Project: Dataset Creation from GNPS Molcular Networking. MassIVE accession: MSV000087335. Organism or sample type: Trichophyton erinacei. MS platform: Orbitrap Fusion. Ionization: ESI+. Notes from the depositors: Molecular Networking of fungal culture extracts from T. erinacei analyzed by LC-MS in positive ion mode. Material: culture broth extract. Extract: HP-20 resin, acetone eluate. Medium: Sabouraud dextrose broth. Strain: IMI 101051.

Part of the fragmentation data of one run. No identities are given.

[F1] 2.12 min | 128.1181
55.904 5
67.995 32
70.062 8
70.981 4
82.063 100
84.047 18
86.007 11
100.079 63
110.082 54
111.083 6

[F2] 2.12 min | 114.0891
68.001 100
86.034 15
96.083 9

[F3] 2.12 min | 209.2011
110.016 62
112.138 22
138.033 20
140.085 20
163.071 7
164.057 100
191.093 7
192.102 46

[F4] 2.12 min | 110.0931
81.027 6
92.985 100

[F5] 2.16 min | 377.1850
233.139 8
310.240 4
311.171 50
312.062 6
341.181 11
358.333 6
359.198 100
360.049 15

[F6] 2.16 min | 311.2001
95.986 6
164.059 76
165.070 9
198.116 55
199.115 5
210.150 49
211.143 5
265.084 19
266.128 5
267.140 6
293.145 100
294.073 19

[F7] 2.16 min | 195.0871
125.047 73
148.107 10
153.048 100
153.970 4
165.145 5
166.179 14
167.091 20
176.123 14
177.048 9

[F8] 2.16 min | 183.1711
70.095 8
84.094 7
86.083 7
96.095 5
112.112 24
137.052 8
138.133 100
139.183 19
155.138 80
156.082 9
165.162 10
166.092 12

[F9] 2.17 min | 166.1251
70.031 25
81.003 5
98.132 6
120.134 9
121.057 10
122.135 7
123.079 7
124.167 8
137.033 19
138.140 100
139.066 20
147.975 11
149.088 7

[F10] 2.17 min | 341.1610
180.169 8
196.114 21
198.189 14
212.033 9
222.080 11
227.086 7
250.107 14
251.080 11
258.914 11
278.032 11
280.042 9
282.088 10
292.159 15
293.192 82
294.135 17
295.098 11
296.036 17
297.116 16
304.145 11
305.044 9
310.103 10
311.136 36
312.120 23
313.187 40
314.173 11
322.156 78
323.180 100
324.157 47

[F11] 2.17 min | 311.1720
96.102 8
164.115 88
165.137 4
198.123 56
199.120 5
210.208 35
264.155 5
265.181 21
266.121 15
267.053 5
281.962 6
284.156 5
293.127 100
294.119 22
295.093 5

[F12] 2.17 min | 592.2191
250.071 42
343.146 10
447.124 7
448.168 7
449.135 6
477.375 14
495.286 18
496.506 7
507.199 8
526.319 20
527.208 7
531.111 8
538.130 8
543.168 6
544.298 6
546.302 8
547.189 6
555.262 15
556.208 34
557.159 17
561.049 10
562.178 8
564.177 10
565.291 10
573.193 62
574.216 100
575.197 58
576.229 11
